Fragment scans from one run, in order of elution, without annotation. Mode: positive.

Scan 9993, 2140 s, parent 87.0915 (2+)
{"peaks": [[53.0389,1],[58.0654,1],[59.0493,3],[59.0606,4],[70.0651,59],[87.0916,100]]}

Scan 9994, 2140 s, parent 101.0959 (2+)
{"peaks": [[53.0025,6],[55.0545,34],[56.0497,8],[57.0701,100],[58.9610,2],[59.0494,7],[59.0606,44],[60.0446,11],[72.0808,6],[83.0491,3],[83.0604,2],[84.0443,4],[119.0189,23]]}

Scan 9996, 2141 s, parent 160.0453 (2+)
{"peaks": [[98.9751,1],[100.0241,1],[101.0082,6],[116.9858,1],[118.0348,8],[118.9673,8],[119.0189,34],[124.0244,4],[136.0455,7],[137.0294,9],[142.0349,61],[154.9647,3],[160.0454,100],[178.0559,24]]}

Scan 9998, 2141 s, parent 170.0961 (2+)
{"peaks": [[59.0606,2],[68.0495,2],[70.0652,4],[92.0494,7],[93.0573,8],[111.0916,29],[112.0756,1],[159.9772,1],[170.0964,100],[175.9721,1]]}

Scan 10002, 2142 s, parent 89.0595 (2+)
{"peaks": [[53.4673,3],[55.5537,3],[56.1920,3],[58.0289,19],[58.5807,3],[62.0203,3],[65.7273,3],[67.0519,3],[72.0443,12],[72.0807,18],[82.9889,2],[87.2534,3],[89.0596,100],[104.5863,3]]}

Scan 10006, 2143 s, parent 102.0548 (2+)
{"peaks": [[56.0498,100],[57.0702,4],[58.0653,1],[58.0735,3],[60.0446,7],[74.0600,4],[84.0443,24],[102.0549,16]]}

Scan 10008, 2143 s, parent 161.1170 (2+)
{"peaks": [[57.0701,3],[72.0807,2],[87.0440,13],[96.9951,1],[101.0083,16],[119.0189,100],[119.0854,3],[120.0196,4],[133.0648,6],[137.0295,31],[143.0356,9],[179.0401,6],[179.0567,3]]}

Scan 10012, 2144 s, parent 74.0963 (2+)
{"peaks": [[56.0498,6],[57.0338,11],[59.0368,1],[74.0964,100]]}

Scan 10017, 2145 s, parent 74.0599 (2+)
{"peaks": [[56.0498,16],[57.0337,33],[74.0600,100]]}

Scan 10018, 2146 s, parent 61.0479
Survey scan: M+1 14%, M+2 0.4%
{"peaks": [[61.0416,17],[61.0479,100]]}

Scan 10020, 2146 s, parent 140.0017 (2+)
{"peaks": [[56.9651,15],[98.9753,96],[116.9859,100],[134.9964,61],[153.0070,9]]}

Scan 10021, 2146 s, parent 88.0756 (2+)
{"peaks": [[56.0497,1],[60.0446,2],[70.0651,32],[71.0491,2],[71.0685,2],[72.9981,4],[76.5151,1],[88.0756,100]]}

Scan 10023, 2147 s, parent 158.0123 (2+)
{"peaks": [[56.9650,7],[57.9351,1],[97.9911,1],[98.9753,100],[116.0017,2],[116.9719,12],[116.9858,91],[134.0123,2],[134.9964,54],[152.9692,5],[153.0069,5]]}

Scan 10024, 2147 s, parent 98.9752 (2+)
{"peaks": [[56.9650,100],[57.0450,2],[71.0491,2],[81.0698,1],[98.9753,49],[116.9858,43]]}

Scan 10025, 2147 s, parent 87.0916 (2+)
{"peaks": [[58.0654,1],[59.0494,3],[59.0606,4],[69.0335,1],[70.0651,60],[87.0916,100]]}

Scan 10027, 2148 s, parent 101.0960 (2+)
{"peaks": [[53.0025,7],[53.0388,2],[55.0545,31],[56.0498,7],[57.0701,100],[58.0654,2],[59.0494,6],[59.0606,41],[60.0446,10],[72.0808,6],[83.0490,2],[83.0602,2],[84.0444,4],[119.0189,21]]}

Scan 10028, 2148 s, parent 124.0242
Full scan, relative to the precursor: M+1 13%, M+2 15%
{"peaks": [[96.0443,2],[101.0083,17],[119.0189,100]]}

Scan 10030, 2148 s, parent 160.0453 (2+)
{"peaks": [[98.9752,1],[100.9713,1],[101.0082,7],[118.0348,6],[118.9673,9],[119.0189,33],[124.0243,6],[136.0453,7],[136.9543,1],[137.0294,11],[142.0349,73],[154.9647,3],[160.0454,100],[178.0560,25]]}

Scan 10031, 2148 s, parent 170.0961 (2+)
{"peaks": [[59.0605,1],[68.0496,2],[70.0651,4],[92.0494,8],[93.0572,8],[111.0916,27],[112.0755,1],[170.0963,100],[175.9717,1]]}

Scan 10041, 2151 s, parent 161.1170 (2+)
{"peaks": [[57.0701,2],[87.0440,12],[101.0082,15],[105.0699,2],[119.0189,100],[120.0196,1],[133.0647,6],[137.0294,31],[143.0354,8],[179.0399,5],[179.0574,3]]}

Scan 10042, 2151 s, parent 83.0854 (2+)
{"peaks": [[53.0025,3],[53.0389,4],[55.0545,100],[56.0498,22],[83.0854,8]]}

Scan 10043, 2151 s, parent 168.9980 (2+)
{"peaks": [[57.0701,1],[81.0699,3],[95.0854,1],[109.0649,4],[109.1011,1],[111.0438,1],[123.0803,2],[123.1168,1],[127.0754,1],[156.9618,2],[158.9776,6],[168.9982,100],[174.9725,14],[187.0091,1]]}

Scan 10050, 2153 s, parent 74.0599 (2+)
{"peaks": [[56.0498,15],[57.0338,27],[59.0368,2],[74.0600,100]]}

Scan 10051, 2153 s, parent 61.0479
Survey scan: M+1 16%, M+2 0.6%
{"peaks": [[61.0416,18],[61.0479,100]]}

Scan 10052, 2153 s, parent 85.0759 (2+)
{"peaks": [[56.0498,2],[57.0337,2],[57.0700,2],[58.0653,12],[67.0543,14],[68.0496,33],[73.6923,2],[85.0760,100],[87.5382,2],[90.0164,2],[92.7731,2]]}

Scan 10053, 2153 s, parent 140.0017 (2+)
{"peaks": [[56.9650,16],[70.0005,1],[98.9753,100],[116.9858,85],[134.9964,52],[153.0069,7]]}

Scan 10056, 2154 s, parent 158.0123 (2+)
{"peaks": [[56.9650,8],[98.9753,100],[116.0018,2],[116.9719,12],[116.9858,92],[134.0124,1],[134.9964,54],[152.9692,4],[153.0069,7],[176.0231,1]]}

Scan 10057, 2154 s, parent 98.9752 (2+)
{"peaks": [[56.9650,100],[57.0450,2],[71.0492,2],[74.9753,1],[81.0698,1],[98.9753,47],[116.9858,44]]}

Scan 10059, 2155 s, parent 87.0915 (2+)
{"peaks": [[53.0389,1],[59.0494,3],[59.0606,4],[70.0651,63],[87.0916,100]]}

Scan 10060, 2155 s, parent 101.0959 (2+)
{"peaks": [[53.0025,6],[53.0389,2],[55.0545,34],[56.0498,8],[57.0701,100],[58.9610,2],[59.0494,7],[59.0606,43],[60.0446,11],[72.0808,5],[83.0491,2],[83.0603,2],[84.0443,4],[119.0189,23]]}

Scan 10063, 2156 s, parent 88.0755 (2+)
{"peaks": [[53.0389,1],[56.0497,1],[56.9650,1],[60.0446,1],[70.0651,32],[71.0491,2],[71.0685,3],[72.9981,3],[88.0756,100]]}

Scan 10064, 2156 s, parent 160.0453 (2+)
{"peaks": [[100.0242,1],[100.9714,1],[101.0081,6],[116.9857,1],[118.0347,6],[118.9673,12],[119.0189,33],[124.0244,5],[136.0456,7],[137.0294,10],[142.0349,69],[154.9645,4],[160.0454,100],[178.0560,27]]}

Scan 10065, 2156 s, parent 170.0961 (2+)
{"peaks": [[59.0605,1],[68.0495,3],[70.0651,5],[92.0494,9],[93.0572,7],[111.0916,28],[112.0759,1],[170.0963,100],[175.9722,2]]}

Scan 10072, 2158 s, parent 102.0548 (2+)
{"peaks": [[56.0498,100],[57.0701,4],[58.0654,2],[58.0735,6],[60.0446,7],[74.0600,4],[84.0443,27],[84.0807,2],[102.0549,18]]}

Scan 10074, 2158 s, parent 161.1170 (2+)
{"peaks": [[57.0701,2],[60.0445,1],[72.0807,1],[87.0440,16],[101.0083,15],[105.0699,1],[119.0189,100],[119.0858,2],[120.0196,4],[133.0648,7],[137.0295,30],[143.0354,7],[179.0401,5],[179.0571,2]]}

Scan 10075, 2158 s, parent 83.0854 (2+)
{"peaks": [[53.0025,4],[53.0389,3],[55.0545,100],[56.0498,17],[83.0855,9]]}

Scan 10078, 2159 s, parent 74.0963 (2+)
{"peaks": [[56.0498,5],[57.0338,10],[74.0964,100]]}

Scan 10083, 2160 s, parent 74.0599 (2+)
{"peaks": [[56.0498,16],[57.0338,33],[74.0600,100]]}

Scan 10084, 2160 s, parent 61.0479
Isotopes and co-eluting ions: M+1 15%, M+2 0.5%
{"peaks": [[61.0416,18],[61.0479,100]]}

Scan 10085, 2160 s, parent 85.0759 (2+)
{"peaks": [[53.0026,2],[55.0545,2],[56.4699,2],[57.0337,2],[57.0700,3],[58.0654,20],[58.6682,2],[64.9092,2],[67.0543,17],[68.0496,24],[69.9589,2],[75.9330,2],[85.0760,100],[95.4193,3]]}

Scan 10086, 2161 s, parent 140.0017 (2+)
{"peaks": [[56.9650,18],[98.9753,100],[116.9858,97],[134.9964,60],[153.0071,7]]}

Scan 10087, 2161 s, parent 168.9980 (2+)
{"peaks": [[57.0701,1],[67.0542,1],[81.0698,3],[85.0283,1],[95.0854,1],[109.0646,3],[109.1013,1],[123.0803,2],[123.1166,1],[156.9620,1],[158.9774,5],[168.9982,100],[174.9724,13],[187.0087,2]]}

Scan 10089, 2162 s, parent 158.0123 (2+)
{"peaks": [[56.9651,7],[98.9753,100],[116.0018,2],[116.9719,12],[116.9858,86],[131.9953,1],[134.0123,1],[134.9964,51],[152.9692,4],[153.0070,8]]}

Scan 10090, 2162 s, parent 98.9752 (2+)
{"peaks": [[56.9650,100],[57.0450,2],[71.0492,2],[81.0698,1],[98.9753,49],[116.9858,40]]}

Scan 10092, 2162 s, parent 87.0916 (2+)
{"peaks": [[58.0654,1],[59.0494,3],[59.0606,4],[69.0335,1],[70.0652,62],[87.0916,100]]}

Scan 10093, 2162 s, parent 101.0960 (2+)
{"peaks": [[53.0025,6],[55.0545,32],[56.0498,10],[57.0701,100],[58.0654,2],[59.0494,10],[59.0606,45],[60.0446,13],[72.0808,7],[83.0491,2],[83.0604,2],[84.0443,3],[119.0189,19]]}

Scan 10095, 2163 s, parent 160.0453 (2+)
{"peaks": [[82.9980,1],[99.9787,1],[101.0082,8],[118.0348,8],[118.9673,10],[119.0190,36],[124.0242,5],[134.9965,1],[136.0455,7],[137.0296,12],[142.0349,64],[154.9648,5],[160.0455,100],[178.0560,28]]}

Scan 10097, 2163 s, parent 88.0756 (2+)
{"peaks": [[56.0497,1],[56.9650,1],[60.0446,2],[70.0652,32],[71.0491,2],[71.0685,3],[72.9981,3],[76.5152,1],[88.0756,100]]}

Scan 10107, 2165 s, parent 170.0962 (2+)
{"peaks": [[59.0606,1],[68.0495,1],[70.0652,4],[92.0494,9],[93.0572,8],[111.0916,30],[112.0756,1],[153.0699,1],[170.0964,100],[175.9719,1]]}

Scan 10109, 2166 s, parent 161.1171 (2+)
{"peaks": [[57.0701,2],[72.0808,1],[87.0440,17],[101.0083,16],[105.0699,2],[119.0189,100],[119.0855,4],[120.0197,3],[133.0648,6],[137.0295,32],[143.0353,8],[179.0400,7],[179.0569,1]]}

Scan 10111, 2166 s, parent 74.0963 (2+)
{"peaks": [[56.0498,5],[57.0338,11],[74.0964,100]]}

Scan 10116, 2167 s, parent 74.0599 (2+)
{"peaks": [[56.0498,15],[57.0338,31],[74.0600,100]]}

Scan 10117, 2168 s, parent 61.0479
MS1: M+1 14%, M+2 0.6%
{"peaks": [[61.0416,18],[61.0479,100]]}

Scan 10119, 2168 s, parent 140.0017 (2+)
{"peaks": [[56.9650,16],[98.9753,100],[116.9858,91],[134.9964,50],[153.0069,5]]}

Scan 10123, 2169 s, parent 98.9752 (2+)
{"peaks": [[56.9651,100],[57.0450,2],[71.0492,2],[74.9754,1],[81.0699,1],[98.9753,46],[116.9859,40]]}

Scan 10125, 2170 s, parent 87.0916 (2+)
{"peaks": [[53.0389,2],[59.0494,4],[59.0606,4],[69.0335,1],[70.0652,58],[87.0916,100]]}

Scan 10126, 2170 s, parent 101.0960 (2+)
{"peaks": [[53.0025,7],[55.0545,34],[56.0498,8],[57.0702,100],[58.0653,2],[59.0494,6],[59.0606,42],[60.0446,8],[72.0808,6],[83.0491,3],[83.0602,2],[84.0444,4],[119.0189,19]]}

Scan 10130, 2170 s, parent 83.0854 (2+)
{"peaks": [[53.0025,3],[53.0389,4],[55.0545,100],[56.0498,20],[83.0855,9]]}

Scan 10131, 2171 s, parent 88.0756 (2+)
{"peaks": [[56.0497,1],[60.0446,2],[70.0652,37],[71.0491,2],[71.0685,3],[72.9981,5],[76.5152,1],[88.0757,100]]}

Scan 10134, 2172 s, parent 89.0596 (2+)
{"peaks": [[55.0545,3],[58.0290,21],[71.0684,4],[72.0444,5],[72.0807,17],[72.8960,2],[74.0456,2],[78.0930,3],[89.0596,100],[96.7703,3],[100.3846,3],[101.0008,3],[101.0040,3],[103.5692,3]]}

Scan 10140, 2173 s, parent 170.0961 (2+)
{"peaks": [[59.0605,1],[68.0495,2],[70.0651,5],[92.0494,9],[93.0572,8],[111.0916,30],[112.0756,1],[170.0964,100],[175.9723,1]]}

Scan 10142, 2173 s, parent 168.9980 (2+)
{"peaks": [[67.0543,1],[81.0699,3],[85.0283,1],[95.0854,1],[107.0855,1],[109.0648,4],[109.1010,1],[123.0803,2],[123.1168,1],[150.9874,1],[158.9776,6],[168.9983,100],[174.9725,16],[187.0089,2]]}

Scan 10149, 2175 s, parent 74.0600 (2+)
{"peaks": [[56.0498,16],[57.0338,32],[59.0368,2],[74.0600,100]]}

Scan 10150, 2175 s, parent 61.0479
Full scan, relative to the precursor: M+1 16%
{"peaks": [[61.0416,17],[61.0479,100]]}

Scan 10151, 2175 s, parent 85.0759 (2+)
{"peaks": [[54.3943,1],[56.0498,2],[57.0337,2],[57.0701,5],[57.2114,2],[58.0653,15],[59.0853,2],[62.8528,2],[67.0544,17],[68.0496,29],[71.2169,2],[79.4996,2],[85.0760,100],[88.9653,2]]}

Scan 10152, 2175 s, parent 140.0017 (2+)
{"peaks": [[56.9651,15],[98.9753,100],[116.9859,97],[134.9965,56],[153.0070,6]]}

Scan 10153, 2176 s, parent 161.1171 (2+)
{"peaks": [[59.0606,3],[72.0808,1],[87.0440,17],[96.9953,1],[101.0083,15],[105.0699,3],[119.0189,100],[120.0196,3],[133.0646,6],[133.1012,1],[137.0295,33],[143.0351,9],[179.0401,6],[179.0572,1]]}

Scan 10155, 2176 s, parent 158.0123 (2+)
{"peaks": [[56.9650,8],[72.0808,1],[98.9753,100],[116.0018,1],[116.9720,12],[116.9858,91],[134.0123,1],[134.9964,53],[152.9692,5],[153.0070,6]]}

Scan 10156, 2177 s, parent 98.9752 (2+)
{"peaks": [[56.9650,100],[57.0450,2],[71.0492,2],[74.9753,1],[81.0699,1],[98.9753,46],[116.9858,43]]}

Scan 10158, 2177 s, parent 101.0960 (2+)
{"peaks": [[53.0025,7],[53.0389,2],[55.0545,33],[56.0498,9],[57.0702,100],[59.0494,7],[59.0606,48],[60.0446,12],[72.0808,5],[83.0491,3],[83.0604,3],[84.0444,4],[119.0189,18]]}

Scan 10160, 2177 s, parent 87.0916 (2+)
{"peaks": [[53.0389,1],[58.0653,1],[59.0494,4],[59.0606,3],[69.0335,2],[70.0652,60],[87.0916,100]]}

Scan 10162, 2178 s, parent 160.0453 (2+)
{"peaks": [[98.9754,1],[100.0243,3],[100.9714,1],[101.0083,7],[118.0349,7],[118.9673,9],[119.0190,31],[124.0242,5],[136.0455,7],[137.0294,8],[142.0349,70],[154.9646,4],[160.0455,100],[178.0561,26]]}

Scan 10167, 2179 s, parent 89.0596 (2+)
{"peaks": [[51.1001,2],[55.0545,4],[56.9251,3],[58.0290,27],[69.2794,2],[71.0684,4],[72.0444,12],[72.0808,18],[89.0597,100],[94.6090,3],[99.7310,3],[100.9388,3],[107.4457,3]]}

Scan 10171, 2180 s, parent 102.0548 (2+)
{"peaks": [[56.0498,100],[57.0701,4],[58.0654,2],[58.0735,3],[60.0446,6],[74.0600,4],[74.0964,1],[84.0444,24],[84.0808,2],[102.0549,20]]}

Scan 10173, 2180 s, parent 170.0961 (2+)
{"peaks": [[59.0605,2],[68.0496,2],[70.0651,5],[92.0494,7],[93.0573,8],[111.0916,29],[112.0755,1],[170.0964,100]]}

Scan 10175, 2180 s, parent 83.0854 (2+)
{"peaks": [[53.0024,3],[53.0389,3],[55.0545,100],[56.0498,19],[83.0854,7]]}

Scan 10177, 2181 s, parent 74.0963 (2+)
{"peaks": [[56.0497,5],[57.0337,11],[74.0964,100]]}

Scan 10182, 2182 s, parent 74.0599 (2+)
{"peaks": [[56.0498,16],[57.0337,30],[74.0600,100]]}

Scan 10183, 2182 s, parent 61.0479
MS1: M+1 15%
{"peaks": [[61.0416,17],[61.0479,100]]}

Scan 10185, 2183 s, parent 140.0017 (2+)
{"peaks": [[56.9650,18],[98.0599,1],[98.9753,97],[112.0110,1],[116.9858,100],[134.9964,51],[153.0071,6]]}

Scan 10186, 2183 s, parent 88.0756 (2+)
{"peaks": [[53.0389,1],[56.0497,1],[60.0446,3],[70.0651,33],[71.0492,2],[71.0685,3],[72.9981,4],[88.0756,100]]}

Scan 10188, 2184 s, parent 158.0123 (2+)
{"peaks": [[56.9650,7],[72.0807,1],[97.9912,1],[98.9753,100],[116.0019,2],[116.9719,12],[116.9858,89],[134.9964,54],[152.9693,5],[153.0068,6],[176.0231,1]]}

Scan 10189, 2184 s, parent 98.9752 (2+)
{"peaks": [[56.9650,100],[57.0450,2],[71.0492,2],[98.9753,46],[116.9858,43]]}

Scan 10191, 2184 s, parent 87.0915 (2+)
{"peaks": [[53.0389,1],[58.0653,1],[59.0493,3],[59.0606,5],[69.0335,1],[70.0652,61],[87.0916,100]]}

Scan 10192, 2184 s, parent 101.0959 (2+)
{"peaks": [[53.0025,6],[55.0545,32],[56.0498,7],[57.0701,100],[58.0654,2],[59.0494,7],[59.0606,39],[60.0446,10],[72.0808,4],[83.0492,2],[83.0603,2],[84.0443,3],[119.0189,17]]}

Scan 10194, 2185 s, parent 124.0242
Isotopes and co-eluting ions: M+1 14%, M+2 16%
{"peaks": [[101.0083,17],[119.0189,100]]}

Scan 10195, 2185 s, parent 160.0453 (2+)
{"peaks": [[98.9754,1],[100.9715,1],[101.0082,7],[116.9859,1],[118.0349,10],[118.9673,11],[119.0189,33],[124.0242,5],[136.0455,7],[137.0295,10],[142.0349,61],[154.9646,3],[160.0454,100],[178.0560,27]]}

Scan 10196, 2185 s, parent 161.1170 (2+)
{"peaks": [[57.0701,3],[82.9977,2],[87.0440,17],[101.0082,14],[105.0698,3],[119.0189,100],[119.0855,2],[120.0196,3],[133.0647,9],[137.0295,40],[143.0354,7],[144.1019,1],[179.0398,8],[179.0573,3]]}

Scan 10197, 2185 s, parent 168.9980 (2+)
{"peaks": [[81.0699,3],[85.0283,1],[85.0645,1],[95.0854,1],[96.9952,1],[109.0648,5],[109.1010,1],[123.0803,3],[123.1167,1],[156.9621,1],[158.9775,6],[168.9982,100],[174.9724,14],[187.0088,3]]}

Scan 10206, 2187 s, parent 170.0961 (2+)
{"peaks": [[59.0606,2],[68.0495,2],[70.0651,6],[92.0494,8],[93.0572,8],[111.0916,29],[112.0756,1],[153.0696,1],[170.0963,100],[175.9718,1]]}

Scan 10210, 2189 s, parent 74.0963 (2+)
{"peaks": [[56.0497,5],[57.0337,11],[74.0964,100]]}

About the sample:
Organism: Mus musculus
Acquired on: Thermo Exactive Plus Orbitrap
Treatment: cystine starvation plus LPS
Method: HILIC, positive mode
Time: 9 h
Material: bone marrow-derived macrophages
Genotype: wild type
This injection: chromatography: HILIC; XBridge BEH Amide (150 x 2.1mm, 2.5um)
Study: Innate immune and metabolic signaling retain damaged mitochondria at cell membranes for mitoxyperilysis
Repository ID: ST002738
